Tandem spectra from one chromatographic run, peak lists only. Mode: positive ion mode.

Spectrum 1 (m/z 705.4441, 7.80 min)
89.0572, 6
101.0594, 4
133.0899, 3
177.1124, 5
211.1106, 5
215.1271, 14
216.1331, 3
221.1138, 3
259.1518, 8
283.2715, 4
303.1739, 3
309.2798, 12
310.2833, 4
311.2936, 28
312.3004, 7
540.4653, 7
551.3583, 3
658.8696, 4
701.4399, 4
701.9216, 7
702.4542, 9
702.5074, 9
702.9446, 4
702.9687, 4
703.4351, 9
703.4875, 20
703.5289, 22
705.4412, 100

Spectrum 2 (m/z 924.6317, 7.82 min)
133.0859, 1
227.1996, 5
311.2936, 1
639.3573, 1
920.5894, 2
920.6380, 1
921.6034, 3
921.6766, 1
922.0065, 1
922.5966, 2
922.6434, 1
924.6323, 100

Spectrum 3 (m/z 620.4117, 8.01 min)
245.9367, 13
246.9193, 10
247.9310, 10
267.9423, 7
269.9362, 9
285.9517, 6
287.9466, 11
289.9411, 12
290.9234, 6
309.9501, 6
329.9579, 9
331.9555, 16
351.9595, 10
373.9633, 5
393.9694, 17
413.9792, 8
455.9900, 9
475.9916, 10
477.9864, 13
540.0063, 34
541.0129, 6
558.0164, 17
616.4425, 6
617.4499, 27
617.9359, 9
618.4432, 8
618.4520, 8
620.4120, 100

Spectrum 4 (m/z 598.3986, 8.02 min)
80.0578, 1
89.0618, 4
99.1180, 1
133.0857, 5
144.0746, 1
166.0872, 1
177.1118, 4
188.1024, 2
199.0944, 1
199.1284, 2
210.1135, 2
221.1382, 1
276.1548, 1
283.2565, 1
292.2271, 1
311.2914, 2
339.3242, 1
341.3387, 1
461.2626, 1
461.7672, 1
587.3895, 1
587.9058, 2
588.3988, 1
595.3779, 2
595.4487, 1
595.9191, 5
596.4105, 4
598.3977, 100

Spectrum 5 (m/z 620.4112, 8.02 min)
212.9138, 6
227.9274, 4
243.9409, 7
245.9375, 8
246.9210, 6
247.9314, 9
248.9157, 7
269.9352, 6
287.9491, 9
289.9412, 10
290.9266, 8
291.9388, 5
309.9527, 5
329.9577, 6
331.9526, 14
351.9588, 6
393.9691, 10
413.9767, 9
415.9759, 5
455.9850, 9
475.9944, 11
477.9913, 13
540.0037, 36
558.0161, 9
617.4522, 8
617.9350, 6
618.4398, 9
620.4118, 100

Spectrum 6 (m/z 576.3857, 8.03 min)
89.0598, 4
113.1347, 1
133.0848, 6
144.0791, 1
155.0968, 1
177.1104, 3
199.1297, 2
210.1219, 1
221.1319, 2
254.1372, 1
285.2826, 1
311.2950, 1
329.3040, 1
341.3354, 1
377.2290, 1
439.2566, 1
527.0795, 1
537.3985, 1
565.3939, 1
565.8949, 3
569.3099, 1
572.4178, 1
573.3647, 1
573.4238, 12
573.9049, 5
574.3594, 2
574.4196, 6
576.3862, 100

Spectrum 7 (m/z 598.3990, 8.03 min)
89.0589, 3
133.0853, 1
144.0779, 1
145.1042, 1
155.0999, 1
171.1200, 1
173.0953, 1
177.1106, 3
181.1466, 1
199.1252, 2
210.1196, 1
221.1504, 1
265.1628, 1
358.2746, 1
375.2078, 2
529.3575, 1
554.6467, 1
587.4078, 2
587.9127, 2
588.4048, 1
595.3701, 1
595.4778, 1
595.8690, 1
595.9200, 3
596.4213, 4
596.5204, 1
596.8790, 1
598.3966, 100

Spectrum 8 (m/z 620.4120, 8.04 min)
243.9330, 6
245.9370, 14
246.9187, 7
247.9314, 14
248.9118, 6
267.9411, 7
269.9350, 14
287.9436, 9
289.9456, 11
290.9291, 7
291.9378, 6
311.9478, 6
329.9600, 8
331.9533, 10
351.9575, 9
393.9666, 15
411.9798, 8
413.9772, 14
415.9711, 7
455.9869, 15
475.9915, 15
477.9904, 18
540.0048, 48
541.0049, 6
558.0161, 19
617.9311, 6
618.4260, 8
620.4101, 100

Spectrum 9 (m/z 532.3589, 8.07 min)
85.1022, 1
89.0614, 3
95.0816, 1
133.0840, 5
144.0729, 1
147.0999, 1
166.0988, 1
177.1124, 2
188.1034, 1
189.1057, 1
210.1151, 1
227.1290, 2
232.1283, 1
245.1453, 2
290.1432, 1
298.1674, 1
334.1965, 1
338.3200, 1
358.2751, 1
395.2312, 1
395.7320, 1
481.2730, 1
499.3737, 1
511.3933, 2
521.3641, 1
529.4111, 3
530.3718, 1
532.3588, 100

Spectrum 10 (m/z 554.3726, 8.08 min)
85.1032, 1
89.0583, 3
123.0403, 1
133.0895, 1
146.0932, 1
155.1020, 2
166.0886, 1
177.1107, 2
188.1004, 2
207.0993, 1
217.0871, 1
221.1391, 2
243.1200, 1
257.0682, 1
283.1740, 1
307.1733, 1
308.2391, 1
347.1839, 2
358.7715, 1
399.2543, 1
417.2526, 2
525.3074, 1
543.3820, 3
543.8837, 3
551.3904, 5
552.3849, 5
552.4911, 1
554.3721, 100

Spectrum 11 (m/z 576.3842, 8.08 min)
91.0620, 1
97.0968, 1
123.0795, 1
125.0578, 2
133.0858, 4
146.0948, 2
161.1209, 1
166.0901, 2
173.1289, 1
177.1142, 2
197.2253, 1
232.1285, 1
321.2306, 1
336.2560, 2
337.3105, 1
341.3387, 1
357.3456, 1
358.2714, 1
439.2590, 2
439.7544, 2
565.3937, 3
566.3975, 2
573.3892, 3
573.4193, 2
573.4524, 2
573.9044, 3
574.4042, 6
576.3834, 100

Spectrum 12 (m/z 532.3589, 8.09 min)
80.0554, 1
85.0981, 1
89.0624, 2
97.1029, 2
102.0682, 1
124.0804, 1
133.0860, 5
141.0894, 1
166.0906, 2
177.1122, 2
178.1143, 1
188.1048, 3
210.1127, 2
221.1365, 1
232.1258, 1
254.1414, 1
313.2815, 1
337.3066, 4
395.2258, 3
395.7347, 2
502.6076, 1
511.4009, 2
521.3690, 3
521.8786, 1
525.2796, 1
529.4095, 3
529.8869, 2
532.3572, 100

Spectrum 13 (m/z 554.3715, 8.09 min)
89.0611, 6
133.0836, 3
141.1647, 1
166.0863, 1
167.0574, 1
167.1173, 1
177.1138, 2
233.1271, 2
298.1768, 2
320.1873, 2
347.1850, 2
364.7135, 1
525.2841, 1
530.8678, 1
543.3723, 4
543.8918, 3
544.3964, 1
544.8790, 1
551.3920, 5
551.4722, 1
551.8990, 3
552.3958, 8
552.8148, 1
554.3707, 100

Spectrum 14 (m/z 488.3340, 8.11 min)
80.0522, 3
87.0443, 2
89.0610, 5
99.0794, 2
133.0860, 5
143.0927, 2
164.1035, 2
177.1166, 6
195.1414, 3
211.1044, 2
221.1436, 4
222.1507, 2
223.0911, 2
233.1221, 5
235.1305, 3
237.1416, 2
253.2756, 3
285.1681, 2
334.7766, 2
337.3086, 4
339.3217, 2
351.2125, 3
383.3326, 2
424.3460, 3
477.3383, 2
485.3743, 3
486.3924, 3
488.3321, 100

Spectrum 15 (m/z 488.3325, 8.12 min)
87.0762, 1
89.0580, 3
101.0591, 1
133.0870, 3
166.0911, 1
177.1146, 2
183.2136, 1
199.1381, 2
203.0772, 1
221.1424, 3
227.1586, 1
232.1299, 2
233.1142, 2
234.1136, 1
235.1401, 1
276.1481, 1
292.2386, 1
323.3113, 1
325.2979, 1
337.3093, 1
351.2038, 1
393.2317, 1
477.3492, 2
485.3824, 3
486.3684, 1
486.4183, 1
486.5655, 1
488.3335, 100

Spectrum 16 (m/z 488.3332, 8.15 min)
89.0550, 2
97.1029, 1
102.0663, 2
123.1124, 2
124.0816, 2
133.0867, 1
137.1197, 2
144.0788, 2
155.0987, 2
155.9690, 1
157.1109, 2
166.0896, 3
177.1239, 2
201.0484, 2
230.9841, 2
232.1270, 3
233.1133, 9
351.2036, 3
351.6989, 2
411.3798, 1
412.3775, 1
413.3853, 2
419.1903, 1
469.3186, 1
485.3832, 4
486.3648, 2
486.3948, 2
488.3324, 100

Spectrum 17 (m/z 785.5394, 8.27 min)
97.0657, 2
177.1125, 3
187.1442, 2
197.0740, 2
199.1283, 2
253.1509, 2
253.1970, 2
307.2607, 2
309.2767, 3
311.2982, 3
429.3391, 2
453.2464, 2
501.2904, 2
533.3712, 2
610.3682, 2
635.3569, 2
752.4648, 2
781.5015, 5
781.9894, 3
782.4752, 3
782.5107, 2
782.5540, 3
782.9855, 6
783.4454, 2
783.5154, 9
783.8716, 2
783.9850, 2
785.5374, 100

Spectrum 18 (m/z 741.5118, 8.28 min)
97.1031, 2
149.0971, 2
169.1502, 2
175.1344, 3
178.1212, 2
184.1266, 2
239.2503, 2
255.0939, 2
309.2395, 2
309.2855, 3
311.2947, 4
385.2219, 2
483.2677, 2
560.5032, 3
629.4285, 2
665.4350, 2
737.4495, 3
737.4933, 3
737.5770, 2
737.9842, 4
738.4715, 7
738.5929, 4
738.9616, 5
739.4792, 9
739.5326, 4
739.8490, 2
740.0007, 4
741.5116, 100

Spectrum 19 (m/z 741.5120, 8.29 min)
151.1124, 2
199.1317, 2
203.1853, 2
211.0975, 3
236.1333, 2
239.1549, 2
269.1918, 2
294.2479, 2
309.2776, 6
311.2949, 3
315.1743, 2
379.2638, 2
457.2236, 3
657.8799, 2
710.4872, 3
733.4542, 2
737.4446, 2
737.9450, 5
737.9900, 4
738.4822, 8
738.5568, 4
738.9166, 2
738.9751, 3
739.0103, 3
739.4855, 13
739.6042, 2
739.9689, 5
741.5110, 100

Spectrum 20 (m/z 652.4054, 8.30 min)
95.0837, 6
117.0726, 4
119.0835, 4
153.1281, 5
189.1098, 10
209.1169, 6
227.2021, 23
309.2762, 8
311.2948, 13
312.3039, 5
318.1806, 4
329.9825, 5
353.2581, 5
393.2227, 6
409.2487, 5
439.3103, 5
441.3446, 6
479.3276, 8
483.3745, 8
496.3174, 5
498.3611, 5
557.3738, 5
572.8395, 5
649.4504, 14
649.9215, 9
650.4321, 12
650.5079, 5
652.4083, 100

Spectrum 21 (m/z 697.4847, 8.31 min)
223.0982, 5
227.1972, 7
239.0725, 6
293.1145, 6
295.2306, 3
307.2602, 3
309.2832, 7
310.2773, 5
311.2993, 4
312.2935, 3
353.1401, 13
354.1552, 5
363.2004, 3
371.1439, 12
405.2006, 4
411.3531, 3
427.2888, 3
473.2723, 6
474.2719, 3
563.3566, 5
641.3951, 3
693.9618, 6
694.4334, 6
694.5149, 5
694.9449, 5
695.4647, 15
695.9836, 4
697.4877, 100

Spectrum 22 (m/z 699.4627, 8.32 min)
131.0511, 5
205.0825, 6
223.0959, 17
239.0691, 13
269.0815, 7
281.0794, 17
293.1177, 16
309.2815, 9
311.1267, 9
335.1269, 7
337.1403, 6
353.1374, 19
354.1367, 9
371.1462, 36
405.2060, 10
427.2839, 5
473.2677, 17
474.2787, 12
491.2783, 8
492.2816, 11
563.3381, 26
564.3369, 14
597.3987, 13
598.3987, 9
696.4459, 13
697.4857, 100
697.9530, 5
699.4625, 18

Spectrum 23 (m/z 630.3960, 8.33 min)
116.0507, 5
123.0836, 5
125.0924, 7
137.1005, 5
185.1194, 5
215.1289, 5
227.1981, 38
228.2054, 14
269.2115, 5
271.2256, 5
309.2738, 5
311.2957, 5
312.2919, 7
313.2026, 7
340.2547, 5
347.2188, 7
433.2834, 5
441.3609, 7
455.3488, 5
487.3491, 5
587.4031, 5
610.4611, 5
627.4442, 38
627.9063, 22
628.4247, 16
628.4731, 7
628.5168, 9
630.3953, 100

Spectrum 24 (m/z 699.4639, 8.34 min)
137.1334, 7
205.0846, 16
223.0967, 26
239.0752, 10
269.0826, 7
281.0814, 25
282.0824, 10
283.0955, 8
293.1187, 23
311.1279, 7
335.1300, 23
337.1419, 11
349.1457, 9
353.1401, 47
354.1437, 11
371.1483, 60
372.1513, 9
405.2069, 9
427.2823, 7
473.2676, 28
474.2662, 13
491.2839, 25
492.2778, 11
563.3364, 46
564.3293, 9
597.3942, 21
598.3968, 9
697.4847, 100

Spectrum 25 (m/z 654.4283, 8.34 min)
89.0602, 7
100.1227, 5
169.1997, 5
171.1031, 6
171.1426, 6
189.1198, 5
227.2034, 13
228.2021, 6
239.1719, 8
358.1276, 5
363.1487, 5
399.2354, 13
411.3538, 6
437.3713, 5
461.3404, 5
611.3946, 6
633.4357, 5
651.3961, 6
651.4587, 14
651.9455, 12
652.4041, 84
652.7783, 5
652.9107, 40
654.4249, 100

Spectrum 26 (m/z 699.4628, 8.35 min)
137.1321, 9
205.0852, 15
223.0966, 40
239.0731, 21
269.0774, 11
281.0799, 47
283.0956, 14
293.1158, 23
311.1227, 24
335.1272, 16
337.1436, 9
349.1402, 18
353.1369, 76
354.1420, 23
359.2162, 10
371.1478, 61
372.1505, 24
405.1966, 10
473.2706, 44
474.2750, 18
491.2799, 25
492.2850, 17
563.3384, 62
564.3423, 17
575.3449, 9
597.3915, 16
598.3978, 14
697.4832, 100

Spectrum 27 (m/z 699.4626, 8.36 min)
131.0491, 15
137.1307, 13
205.0833, 21
223.0964, 50
235.0951, 16
239.0706, 31
269.0804, 12
281.0808, 40
283.0942, 25
293.1172, 34
311.1292, 47
337.1426, 14
349.1422, 35
353.1372, 100
354.1389, 30
371.1492, 92
372.1539, 31
405.2050, 35
473.2701, 53
491.2818, 52
492.2870, 17
563.3386, 62
564.3418, 38
597.3955, 42
598.3991, 18
696.4627, 14
697.4902, 39
699.4564, 23

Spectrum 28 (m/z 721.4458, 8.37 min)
135.1164, 5
193.1215, 5
215.1379, 5
309.2758, 11
323.2605, 8
333.1068, 9
393.1277, 28
394.1339, 9
447.1824, 6
449.2613, 7
515.2329, 6
525.2888, 6
526.2929, 9
539.3136, 7
540.3134, 6
573.3856, 6
584.3044, 20
585.3164, 40
586.3187, 9
689.4401, 5
699.9413, 5
717.4520, 5
717.5222, 6
718.4506, 10
718.4932, 9
719.4651, 26
719.5117, 13
721.4478, 100

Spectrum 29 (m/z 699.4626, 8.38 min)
81.0704, 17
137.1338, 14
205.0856, 25
223.0960, 43
239.0675, 28
269.0808, 17
281.0770, 42
282.0858, 16
283.0959, 17
293.1147, 18
309.2738, 13
311.1260, 26
335.1281, 26
349.1417, 18
353.1385, 78
354.1400, 25
371.1490, 100
372.1517, 27
405.2036, 36
473.2675, 43
474.2722, 22
491.2781, 53
492.2854, 26
563.3369, 88
564.3400, 40
597.3951, 47
598.3961, 28
697.4936, 14

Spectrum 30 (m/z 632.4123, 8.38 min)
119.0868, 3
137.0682, 3
227.1990, 8
228.2060, 3
239.1567, 3
289.1582, 3
293.1946, 3
309.2697, 3
311.2942, 4
321.2538, 3
345.2196, 3
377.3733, 3
381.3507, 3
429.3779, 3
442.3482, 3
539.3648, 3
540.8767, 3
593.1804, 4
628.4029, 3
628.9386, 3
629.3473, 4
629.4108, 9
629.4725, 10
629.9329, 9
630.3942, 32
630.5054, 3
630.8987, 22
632.4123, 100

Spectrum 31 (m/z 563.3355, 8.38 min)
205.0879, 12
207.1020, 8
223.0928, 21
227.2014, 21
239.0599, 7
239.1180, 7
255.1736, 7
293.1155, 36
311.1273, 11
312.2976, 9
313.2366, 10
335.1318, 17
336.1272, 8
353.1389, 42
354.1406, 23
371.1489, 100
372.1556, 13
394.2111, 7
405.3742, 9
409.2009, 8
415.2826, 11
461.2983, 8
461.3405, 7
552.3588, 8
560.8903, 14
561.3789, 26
561.4107, 59
563.3428, 32

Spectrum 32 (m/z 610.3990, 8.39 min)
85.1022, 2
99.1157, 1
103.0759, 1
106.0733, 1
115.0646, 1
227.1998, 11
276.1578, 1
279.1965, 1
283.2855, 2
311.2946, 1
319.1348, 1
323.2274, 2
335.2643, 1
341.2846, 2
411.3645, 7
412.3587, 2
423.3621, 2
427.3546, 1
591.5110, 2
594.4628, 2
606.9017, 1
607.3986, 2
607.4592, 4
607.9160, 6
608.3820, 40
608.4828, 2
608.8859, 27
610.3980, 100

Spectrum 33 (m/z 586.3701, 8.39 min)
101.0566, 4
109.1036, 5
133.0874, 4
151.1061, 5
171.0578, 4
171.1363, 10
227.2016, 38
228.2064, 7
246.9440, 5
267.2635, 4
269.1969, 6
311.0409, 4
391.2860, 6
398.2333, 4
409.3483, 4
411.3588, 9
543.4430, 6
558.0068, 9
583.2993, 4
583.3904, 25
583.4509, 12
584.3846, 16
584.4812, 6
586.3700, 100

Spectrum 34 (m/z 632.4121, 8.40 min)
85.0273, 4
97.1038, 4
157.1210, 3
199.1154, 5
207.1431, 3
227.1998, 20
228.2017, 4
236.1490, 3
248.0933, 4
251.2790, 4
283.1566, 4
283.2637, 5
305.2314, 5
309.2866, 4
357.1820, 3
376.2213, 3
378.2085, 3
381.1722, 3
447.2756, 4
480.1962, 5
505.3288, 3
629.4353, 12
629.4930, 5
629.9332, 8
630.3959, 13
630.4465, 9
630.9007, 19
632.4116, 100

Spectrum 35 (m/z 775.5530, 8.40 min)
89.0601, 3
117.0901, 6
133.0848, 2
145.1000, 5
185.1137, 4
199.1133, 2
215.1625, 3
244.1668, 3
262.2645, 2
272.1776, 4
273.1803, 3
284.2672, 3
307.2554, 4
311.2957, 4
360.6993, 3
464.2623, 3
555.3824, 3
702.4831, 3
721.0999, 2
771.5300, 8
772.0340, 5
772.5176, 12
772.5862, 3
772.9873, 2
773.5331, 28
773.9884, 4
774.0343, 3
775.5524, 100

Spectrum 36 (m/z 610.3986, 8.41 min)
87.0452, 1
99.1089, 2
133.0877, 2
145.0847, 2
227.1512, 1
227.2019, 12
261.7123, 2
266.1782, 2
309.2793, 2
310.2886, 2
312.3015, 2
331.1523, 1
363.3233, 2
411.3629, 7
421.3716, 2
423.3667, 3
423.4148, 1
454.9323, 1
592.5132, 1
607.4207, 4
607.4599, 7
607.9138, 5
608.3806, 20
608.4416, 6
608.8878, 22
610.3970, 100

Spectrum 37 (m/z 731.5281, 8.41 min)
101.0608, 3
133.0874, 2
189.1264, 2
217.0932, 2
221.1153, 2
224.1718, 2
258.0373, 2
309.2829, 4
311.2909, 3
349.2766, 2
367.2103, 2
419.2220, 2
431.2821, 2
569.5043, 2
570.6716, 2
626.4873, 2
647.3153, 2
668.5223, 2
701.4605, 2
727.5342, 2
728.5038, 5
728.5967, 2
729.2019, 2
729.3859, 4
729.5121, 26
729.7472, 2
729.8125, 4
731.5287, 100

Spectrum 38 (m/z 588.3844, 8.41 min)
83.0892, 2
131.0942, 3
163.1430, 3
173.0864, 2
175.0957, 4
205.9557, 3
227.2001, 20
228.2017, 3
233.1849, 4
241.1967, 2
267.2190, 3
271.2232, 3
297.2442, 3
309.2797, 3
322.1653, 2
345.2774, 2
413.3578, 3
424.2435, 3
427.3652, 5
558.0132, 5
584.9069, 3
585.4026, 6
585.4442, 8
585.8963, 6
586.2486, 3
586.3710, 79
586.8755, 23
588.3859, 100

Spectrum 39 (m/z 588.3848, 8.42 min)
89.0561, 1
162.9089, 1
173.1550, 1
177.1096, 1
189.1134, 1
227.2004, 14
228.2006, 1
269.1989, 1
279.1974, 1
312.1784, 1
334.1898, 2
367.6913, 1
397.3542, 1
427.3526, 3
428.3524, 1
489.3341, 1
558.0197, 3
577.3917, 1
585.4276, 4
585.4802, 2
585.8611, 1
585.9210, 3
586.0469, 3
586.0912, 1
586.3698, 31
586.4564, 2
586.8712, 16
588.3864, 100

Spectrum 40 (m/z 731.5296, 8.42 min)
95.0816, 2
117.0941, 2
122.0748, 2
133.0860, 2
151.1172, 2
193.1219, 2
197.1161, 2
199.1366, 2
228.2061, 1
239.0625, 1
309.2786, 4
325.2735, 3
388.2128, 2
438.2963, 2
477.2393, 2
601.3481, 2
685.4824, 2
704.0839, 2
726.6914, 2
727.5328, 2
728.4922, 4
728.9777, 2
729.0298, 2
729.5130, 17
729.6164, 2
729.9364, 2
729.9810, 2
731.5286, 100

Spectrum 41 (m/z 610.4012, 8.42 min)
81.0720, 2
83.0827, 3
99.0494, 2
118.0878, 2
140.1116, 3
227.1980, 11
243.1208, 3
259.2407, 2
283.2642, 3
291.1565, 3
299.1758, 3
307.1891, 2
307.2680, 2
309.2897, 2
411.3622, 12
423.3563, 4
460.2939, 2
589.4565, 3
607.3973, 4
607.4562, 7
607.8625, 3
607.9039, 5
608.3940, 12
608.5807, 2
608.8867, 5
610.3969, 100

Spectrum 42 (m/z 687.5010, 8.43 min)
107.0892, 2
109.0729, 1
122.1044, 2
129.1081, 2
223.0621, 2
270.2114, 1
283.2499, 2
285.0065, 2
299.0557, 2
311.2838, 2
355.0715, 2
356.0714, 2
371.1096, 3
429.0862, 2
430.0844, 2
445.1268, 2
525.3401, 1
549.3183, 2
635.8992, 1
640.4833, 2
684.4307, 2
684.4763, 3
684.9221, 2
684.9802, 2
685.3196, 2
685.4838, 21
685.9627, 2
687.5008, 100

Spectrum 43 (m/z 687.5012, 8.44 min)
133.0913, 2
139.1141, 1
167.0573, 2
180.0860, 1
186.1243, 1
285.0133, 2
287.1459, 1
309.2863, 2
313.2691, 1
339.1116, 1
345.2266, 1
355.0687, 2
357.1262, 1
359.0234, 1
371.1066, 1
407.3529, 2
445.1256, 2
446.1176, 1
564.3528, 2
591.3650, 1
613.3951, 1
629.4133, 1
684.4489, 2
684.9816, 1
685.0248, 1
685.4821, 15
685.9367, 1
687.5034, 100

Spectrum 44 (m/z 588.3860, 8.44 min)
155.0602, 2
173.0723, 1
175.1323, 2
195.1103, 2
227.2018, 12
228.2052, 3
229.2372, 1
242.1452, 2
277.2255, 1
304.2702, 2
320.1307, 1
323.2119, 3
337.3094, 1
411.3660, 2
413.3686, 2
427.3686, 2
428.3586, 2
558.0016, 2
577.8790, 1
585.3726, 2
585.4055, 2
585.4857, 3
585.9020, 4
586.0311, 2
586.3711, 13
586.4750, 2
586.8687, 12
588.3837, 100

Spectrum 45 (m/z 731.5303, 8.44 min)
139.1030, 2
171.0636, 2
177.1185, 2
189.1134, 3
216.1294, 2
245.1356, 2
275.1930, 2
283.2656, 2
291.2240, 2
307.2597, 3
309.2773, 5
328.2275, 2
390.2258, 3
401.2529, 2
411.3690, 2
412.2847, 3
475.3208, 2
505.2906, 2
533.3821, 2
722.4500, 2
727.9308, 2
728.4802, 7
728.5343, 2
728.9710, 2
729.4568, 12
729.5185, 12
729.9567, 5
731.5272, 100

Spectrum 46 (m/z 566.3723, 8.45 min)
89.0601, 3
131.0542, 2
149.1001, 3
171.0977, 2
225.8701, 2
227.1984, 13
264.2682, 2
275.1683, 2
279.1882, 3
283.2418, 2
313.2909, 2
315.1713, 4
322.2422, 3
371.1518, 3
395.3557, 2
413.3762, 2
493.3585, 2
510.7283, 3
518.3392, 3
530.2231, 2
563.2338, 2
563.3708, 3
563.4261, 4
563.5067, 3
563.8778, 2
564.3584, 22
564.8600, 10
566.3716, 100

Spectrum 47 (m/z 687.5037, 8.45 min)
87.0413, 1
117.0918, 1
139.1015, 1
184.1057, 1
271.2697, 2
299.0579, 2
309.2780, 2
311.2966, 2
341.3287, 2
355.0797, 1
359.0279, 2
430.0949, 2
433.2337, 2
601.5792, 2
671.4566, 2
683.4277, 2
683.9478, 2
684.4354, 3
684.4835, 5
684.6166, 2
684.7476, 3
684.9466, 2
685.0020, 2
685.0955, 2
685.4182, 3
685.4841, 16
685.9642, 2
687.5026, 100

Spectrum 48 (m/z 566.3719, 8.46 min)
133.0888, 2
152.1521, 1
161.1298, 1
191.1078, 1
192.1171, 1
227.2015, 7
228.2076, 2
247.2362, 1
251.0737, 1
279.1576, 2
280.1780, 1
284.1901, 1
293.1754, 3
323.1418, 1
410.3781, 1
411.3730, 1
424.3860, 1
441.3230, 2
465.4350, 1
550.4222, 1
552.7076, 1
562.5590, 1
563.4221, 4
563.9046, 2
564.3580, 13
564.4311, 1
564.8619, 3
566.3708, 100

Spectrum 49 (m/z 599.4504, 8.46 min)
94.0656, 2
119.0756, 1
122.0978, 1
123.1207, 2
151.1138, 1
161.1346, 1
214.1564, 1
229.2031, 1
255.0681, 1
261.1331, 1
261.2431, 1
311.2989, 1
313.2710, 2
393.3525, 1
423.3617, 2
454.3802, 1
473.3951, 1
531.3227, 1
532.3292, 2
560.5164, 2
561.5029, 2
596.3699, 2
596.4119, 2
597.3944, 2
597.4504, 2
597.5196, 1
597.9107, 2
599.4506, 100

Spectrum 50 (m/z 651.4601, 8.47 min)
95.0862, 15
203.0777, 10
205.0807, 17
245.1159, 27
249.1156, 13
263.1253, 21
287.1291, 20
305.1358, 100
306.1423, 19
307.1472, 15
315.1595, 12
323.1459, 52
324.1557, 26
439.2843, 20
457.2961, 18
497.3207, 16
498.3372, 12
515.3426, 71
516.3400, 20
517.3452, 13
563.4148, 23
648.4083, 11
648.4540, 13
648.9244, 22
649.3887, 11
649.4244, 17
649.4705, 31
651.4597, 32

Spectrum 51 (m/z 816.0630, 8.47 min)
99.0797, 3
117.0899, 6
143.1054, 4
161.1224, 3
186.1229, 4
271.1439, 3
309.2741, 8
311.3055, 3
325.2709, 3
337.2459, 3
339.3249, 3
565.3484, 3
655.4095, 3
674.4049, 3
685.9646, 3
737.5214, 3
738.0099, 3
808.0347, 3
812.0289, 8
812.5364, 37
813.0569, 10
813.5273, 12
813.5729, 16
813.8397, 4
814.0159, 8
814.0854, 8
814.5507, 23
816.0613, 100
